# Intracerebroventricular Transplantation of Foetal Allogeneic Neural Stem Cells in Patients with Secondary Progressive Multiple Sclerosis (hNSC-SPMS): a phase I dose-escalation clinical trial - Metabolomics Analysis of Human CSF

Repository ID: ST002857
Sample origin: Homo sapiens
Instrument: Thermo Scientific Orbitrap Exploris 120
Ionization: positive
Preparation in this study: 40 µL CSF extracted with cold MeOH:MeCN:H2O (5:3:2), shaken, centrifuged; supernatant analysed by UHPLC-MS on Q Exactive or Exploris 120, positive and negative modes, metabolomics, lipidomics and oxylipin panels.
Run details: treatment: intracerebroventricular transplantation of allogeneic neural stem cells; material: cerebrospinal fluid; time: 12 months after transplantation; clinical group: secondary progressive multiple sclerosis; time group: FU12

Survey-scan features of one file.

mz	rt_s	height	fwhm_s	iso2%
300.0610	124	5.8e4	1	-
438.9791	124	5.7e4	1	-
195.1379	124	5.3e4	5	-
355.2776	124	4.3e4	9	-
407.7557	124	4.2e4	2	-
380.3223	124	4.0e4	4	-
406.3380	125	2.1e5	8	-
371.3167	125	1.2e5	7	-
256.2999	125	9.2e4	1	-
161.0812	125	1.9e5	2	-
199.1693	125	1.0e5	1	-
245.1090	125	7.9e4	1	-
307.1880	125	4.6e4	8	-
80.0495	125	1.1e5	11	-
149.0233	125	6.9e4	2	-
214.2529	125	6.0e4	2	-
335.2193	125	5.4e4	16	-
291.1567	125	4.6e4	6	-
163.9905	125	4.1e4	11	-
798.1630	126	6.4e4	3	-
385.1834	126	5.8e4	1	-
307.1516	126	5.2e4	2	-
155.1431	126	4.7e4	7	-
381.2250	126	4.4e4	3	-
112.5195	126	3.9e4	6	-
407.3461	126	2.6e5	6	-
136.0216	126	2.2e5	2	-
384.3249	126	1.9e5	7	-
398.8423	126	1.2e5	7	-
399.2354	126	8.1e4	2	-
797.1622	126	7.4e4	9	-
610.1846	126	4.8e4	8	-
261.1098	126	6.4e5	1	-
633.1506	126	4.2e5	16	-
688.1619	126	3.0e5	4	-
784.1862	126	1.9e5	9	-
393.3302	126	1.3e5	6	-
270.3156	126	7.6e4	1	-
400.3379	126	6.6e4	6	-
249.1460	126	5.4e4	6	-
691.1594	126	5.2e4	4	-
257.1742	126	4.4e4	2	-
241.2162	126	4.2e4	7	-
273.2424	126	3.8e4	5	-
782.1888	126	5.0e5	9	-
435.2355	126	2.0e5	1	-
411.2719	126	1.0e5	3	-
343.2857	126	8.6e4	6	-
393.2978	126	7.7e4	5	-
155.1067	126	6.4e4	2	-
799.1605	126	4.7e4	7	-
228.1958	127	6.2e5	2	-
298.1108	127	1.3e5	1	-
374.3266	127	8.3e4	1	-
391.2091	127	4.3e4	1	-
798.5974	127	3.9e4	5	-
167.1067	127	8.8e4	2	-
759.5735	127	5.6e4	12	-
255.1591	127	9.9e4	1	-
634.8764	127	7.2e4	5	-
257.2476	127	3.7e4	1	-
304.8943	127	7.0e5	1	-
270.9777	127	6.8e5	1	-
140.0683	127	5.7e5	1	-
225.0429	127	5.2e5	1	-
876.5707	127	4.7e5	1	21
834.5991	127	4.4e5	1	-
498.9015	127	4.3e5	1	-
813.6854	127	4.1e5	12	18
782.5687	127	4.1e5	1	15
218.9198	127	3.8e5	1	-
80.9479	127	3.4e5	1	-
180.9898	127	3.1e5	1	-
372.8817	127	3.0e5	1	-
835.6672	127	2.8e5	1	-
440.8692	127	2.8e5	1	-
566.8889	127	2.6e5	1	-
352.8976	127	2.5e5	1	-
807.6356	127	2.3e5	1	-
297.0824	127	1.9e5	2	-
249.0584	127	1.9e5	1	-
818.6041	127	1.7e5	1	-
796.6221	127	1.7e5	11	-
181.9882	127	1.7e5	1	-
186.9809	127	1.6e5	1	-
768.5885	127	1.5e5	1	-
420.8851	127	1.5e5	6	-
746.6069	127	1.3e5	12	-
488.8726	127	1.3e5	4	-
508.8568	127	1.2e5	1	-
250.0382	127	1.2e5	1	-
406.9526	127	1.2e5	1	-
703.5755	127	1.2e5	11	-
474.9402	127	1.2e5	1	-
284.9101	127	1.2e5	2	-
465.1271	127	1.2e5	1	-
759.6380	127	1.2e5	11	-
139.9633	127	1.1e5	2	-
804.5519	127	1.1e5	1	-
209.9461	127	1.1e5	1	-
766.5729	127	1.1e5	1	-
799.6693	127	1.1e5	9	-
377.0233	127	1.1e5	1	-
944.5588	127	1.1e5	1	-
780.5517	127	1.0e5	1	-
183.9859	127	9.4e4	1	-
725.5576	127	9.1e4	1	-
821.6514	127	8.8e4	1	-
781.6198	127	8.7e4	1	-
162.9070	127	8.5e4	2	-
306.8946	127	8.4e4	1	-
420.2898	127	8.1e4	7	-
540.8897	127	8.0e4	6	-
794.6052	127	7.6e4	2	-
384.9632	127	7.5e4	1	-
542.9279	127	7.4e4	1	-
774.6013	127	7.4e4	12	-
792.5884	127	7.3e4	3	-
201.9910	127	7.3e4	2	-
796.5840	127	7.3e4	2	-
850.5556	127	7.2e4	1	-
200.0003	127	7.0e4	1	-
472.9022	127	6.8e4	6	-
556.8601	127	6.8e4	4	-
902.5867	127	6.7e4	1	-
354.8946	127	6.6e4	2	-
226.0424	127	6.3e4	1	-
422.8821	127	5.8e4	4	-
168.9194	127	5.4e4	4	-
338.9651	127	5.4e4	2	-
576.8444	127	4.5e4	2	-
429.0887	127	4.3e4	6	-
838.6324	127	3.8e4	9	-
812.6174	128	4.7e5	9	15
811.6694	128	4.4e5	11	-
113.0711	128	3.7e5	1	-
760.5857	128	3.7e5	10	-
833.6512	128	2.9e5	1	-
785.6537	128	2.9e5	12	27
265.0898	128	1.7e5	1	-
138.9954	128	1.5e5	1	-
325.1985	128	1.4e5	2	-
511.2303	128	1.2e5	1	-
744.5909	128	1.1e5	9	-
770.6068	128	1.1e5	9	-
208.0319	128	1.1e5	1	-
209.0290	128	8.2e4	1	-
702.8638	128	8.2e4	3	-
608.8773	128	8.1e4	4	-
809.6518	128	8.1e4	1	-
822.6364	128	6.6e4	3	-
797.5907	128	6.5e4	5	-
772.6222	128	6.4e4	10	-
265.0530	128	6.2e4	1	-
421.7719	128	4.9e4	5	-
146.0811	128	4.6e4	4	-
191.0008	128	3.8e4	1	-
151.1117	128	3.6e5	1	-
693.1174	128	2.9e5	5	39
109.0650	128	2.2e5	1	-
758.5700	128	1.3e5	7	-
151.1230	128	1.2e5	1	-
433.2978	128	1.0e5	12	-
742.1966	128	6.6e4	19	-
267.1957	128	4.5e4	8	-
375.2119	128	6.6e5	1	-
113.9638	128	4.5e5	4	-
241.0742	128	2.4e5	1	-
385.1674	128	1.9e5	1	-
443.1993	128	1.9e5	1	-
277.2163	128	1.3e5	1	-
151.0754	128	9.5e4	1	-
214.0896	128	8.1e4	1	-
433.7715	128	7.5e4	10	-
785.1844	128	7.0e4	9	-
404.3007	128	7.0e4	2	-
429.0680	128	6.2e4	1	-
760.6414	128	5.5e4	11	-
743.1944	128	5.3e4	16	-
283.1905	128	5.0e4	3	-
565.0694	128	4.4e4	3	-
522.3558	128	4.2e4	2	-
109.5242	128	3.9e4	3	-
209.1536	129	2.1e5	1	-
419.2407	129	8.9e4	1	-
111.5219	129	8.7e4	1	-
305.1723	129	7.4e4	2	-
98.0137	129	6.9e4	6	-
343.2857	129	6.7e4	3	-
333.2037	129	4.5e4	7	-
631.1925	129	4.3e4	3	-
653.1249	129	4.3e4	6	-
337.2348	129	4.3e4	2	-
277.2010	129	3.7e4	3	-
776.2328	129	5.8e5	4	56
783.1864	129	3.6e5	9	-
192.1383	129	3.2e5	1	-
304.2999	129	3.1e5	2	-
688.1618	129	2.9e5	2	58
645.1870	129	1.7e5	5	31
215.1642	129	1.6e5	1	-
384.3250	129	1.4e5	4	-
258.2792	129	1.2e5	2	-
398.8424	129	1.0e5	3	-
197.1536	129	1.0e5	1	-
406.8397	129	8.9e4	5	-
640.2317	129	7.6e4	2	-
152.9949	129	5.0e4	8	-
139.1118	129	3.7e4	4	-
299.1829	129	3.5e5	9	-
113.0711	129	3.2e5	1	-
485.1128	129	2.1e5	3	-
83.0605	129	2.0e5	1	-
124.0870	129	2.0e5	1	-
397.3327	129	1.7e5	4	-
561.1281	129	1.1e5	21	-
383.2589	129	4.8e4	9	-
610.1847	129	4.0e4	2	-
423.2355	129	4.0e4	1	-
211.1307	129	1.1e5	1	-
88.5092	129	9.6e4	3	-
263.1615	129	6.7e4	2	-
181.1223	129	5.9e4	2	-
433.0647	129	4.2e4	2	-
165.1386	130	1.4e5	2	-
99.0138	130	1.3e5	2	-
243.1955	130	6.9e4	2	-
90.0068	130	5.3e4	5	-
377.0392	130	4.1e4	1	-
109.5218	130	1.4e5	3	-
307.1879	130	4.4e4	2	-
173.1648	130	6.5e5	1	-
327.0082	130	5.5e5	1	-
311.1854	130	5.2e5	1	-
176.1070	130	5.0e5	1	-
329.0053	130	4.8e5	1	-
110.5219	130	4.5e5	8	-
109.0226	130	3.6e5	4	-
431.0681	130	2.1e5	2	-
407.3463	130	1.7e5	4	-
225.1961	130	1.2e5	1	-
384.8268	130	8.2e4	5	-
359.0285	130	7.4e4	3	-
112.5279	130	6.5e4	8	-
89.0084	130	4.8e4	7	-
399.0209	130	4.2e4	1	-
822.1236	130	4.1e4	5	-
785.1470	130	1.3e5	4	42
99.0139	130	1.2e5	1	-
393.3302	130	1.1e5	3	-
339.2142	130	8.8e4	3	-
111.5220	130	7.7e4	3	-
809.0851	130	6.9e4	1	-
400.3381	130	5.3e4	4	-
798.0937	130	4.4e4	6	-
209.1536	131	3.8e5	1	-
229.0682	131	9.5e4	1	-
449.0787	131	8.5e4	2	-
235.1305	131	3.2e5	1	-
494.2538	131	2.3e5	1	-
174.1277	131	1.6e5	8	-
443.6731	131	9.5e4	1	-
487.2801	131	8.7e4	1	-
276.0956	131	4.4e5	1	-
135.0806	131	4.3e5	1	-
128.1184	131	4.2e5	1	-
87.0918	131	4.0e5	2	-
357.0669	131	3.8e5	1	-
867.3721	131	3.8e5	2	-
111.0919	131	2.6e5	1	-
101.0711	131	2.2e5	1	-
446.2538	131	2.2e5	2	-
515.1364	131	1.9e5	2	-
483.2491	131	1.7e5	1	-
151.1118	131	1.4e5	2	-
223.0089	131	1.3e5	2	-
135.0791	131	1.3e5	1	-
256.5823	131	1.3e5	1	-
375.0770	131	1.2e5	1	-
112.0871	131	1.2e5	1	-
502.2801	131	1.1e5	1	-
211.1693	131	1.0e5	1	-
839.4195	131	9.7e4	1	-
476.2648	131	9.7e4	1	-
920.3891	131	8.8e4	1	-
84.0809	131	8.1e4	3	-
462.2486	131	6.5e4	1	-
239.2007	131	3.8e4	4	-
295.1905	132	6.3e5	1	-
271.1880	132	6.0e5	1	-
499.2804	132	4.2e5	1	-
472.2695	132	3.2e5	1	-
179.0928	132	2.3e5	2	-
545.2861	132	2.3e5	1	-
501.2965	132	2.3e5	1	-
391.0918	132	2.2e5	1	-
84.0445	132	1.8e5	2	-
473.2644	132	1.6e5	2	-
80.0369	132	1.5e5	2	-
573.1685	132	1.4e5	2	-
495.1522	132	1.2e5	2	-
243.5221	132	9.4e4	2	-
445.0107	132	8.9e4	2	-
496.3399	132	8.2e4	4	-
91.5047	132	6.6e4	5	-
147.9774	132	5.6e4	3	-
123.9645	132	2.6e5	5	-
80.0495	132	2.5e5	4	-
147.9837	132	1.9e5	8	-
709.1480	132	1.4e5	5	51
780.1916	132	1.2e5	4	-
277.1776	132	1.0e5	1	-
554.2727	132	9.8e4	2	-
669.1565	132	7.9e4	5	-
69.0446	132	7.5e4	2	-
68.9935	132	7.2e4	8	-
369.2636	132	6.6e4	2	-
745.1545	132	4.7e4	4	-
105.0425	132	3.7e4	14	-
172.1696	132	2.0e5	1	-
704.1933	132	1.3e5	2	43
88.0758	132	8.5e4	3	-
101.1075	132	5.8e4	6	-
333.2036	132	4.6e4	4	-
118.0498	132	4.1e4	1	-
167.1251	133	5.0e5	1	-
423.1991	133	4.2e5	1	-
171.1379	133	1.4e5	2	-
218.9197	133	7.3e4	13	-
356.0689	133	6.0e5	1	-
413.2876	133	5.1e5	1	-
374.0795	133	1.9e5	1	-
435.0553	133	1.5e5	2	-
373.2950	133	1.1e5	2	-
481.0608	133	9.2e4	1	-
221.0995	133	4.5e4	1	-
781.1884	133	6.6e5	4	49
420.7636	133	1.8e5	6	-
440.8693	133	7.9e4	5	-
172.9563	133	6.4e4	6	-
298.3468	133	6.2e4	2	-
77.9988	133	6.0e4	6	-
343.2665	133	5.6e4	8	-
434.3057	133	5.1e4	5	-
383.2589	133	4.7e4	2	-
113.0711	133	6.1e5	2	-
124.0871	133	4.9e5	2	-
167.0554	133	2.2e5	1	-
149.0448	133	1.4e5	1	-
190.0714	133	1.3e5	1	-
201.1849	133	1.0e5	2	-
90.0084	133	8.4e4	2	-
189.0917	133	8.0e4	1	-
785.1838	133	6.8e4	4	-
433.7717	133	4.4e4	5	-
183.1743	133	3.8e4	3	-
179.1066	134	2.1e5	1	-
305.1724	134	1.3e5	1	-
137.1326	134	1.3e5	1	-
83.0605	134	3.7e5	2	-
166.0975	134	3.8e4	4	-
323.1466	134	2.1e5	2	-
99.0138	134	1.1e5	2	-
371.2771	134	4.8e4	4	-
371.3169	134	4.7e4	3	-
797.1624	134	4.6e4	3	-
360.2146	134	3.8e4	2	-
369.2612	134	3.4e5	1	-
353.2299	134	1.9e5	2	-
435.1779	134	1.7e5	1	-
329.2687	134	1.4e5	1	-
411.2718	134	1.3e5	3	-
503.0871	134	6.7e4	2	-
429.2273	134	5.7e4	1	-
212.2009	135	3.0e5	1	-
451.2093	135	2.7e5	1	-
423.1991	135	1.8e5	1	-
809.0849	135	5.1e4	5	-
407.1830	135	5.6e5	1	-
118.5278	135	1.5e5	4	-
94.0452	135	4.7e4	8	-
281.1384	135	2.5e5	1	-
90.0085	135	1.1e5	1	-
243.0839	135	7.2e4	1	-
235.1329	136	1.8e5	1	-
194.1175	136	1.7e5	1	-
505.0870	136	1.1e5	4	31
257.1148	136	3.6e5	1	-
135.0030	136	3.6e5	1	-
369.0123	136	1.9e5	1	-
180.9898	136	1.8e5	1	-
288.2533	136	8.7e4	1	-
181.9882	136	7.5e4	1	-
183.9856	136	5.4e4	2	-
840.1579	136	4.5e4	3	-
493.0427	136	4.5e4	2	-
201.9910	136	4.3e4	2	-
457.3138	136	4.2e4	2	-
299.0618	136	6.1e5	1	-
159.9692	136	2.9e5	2	-
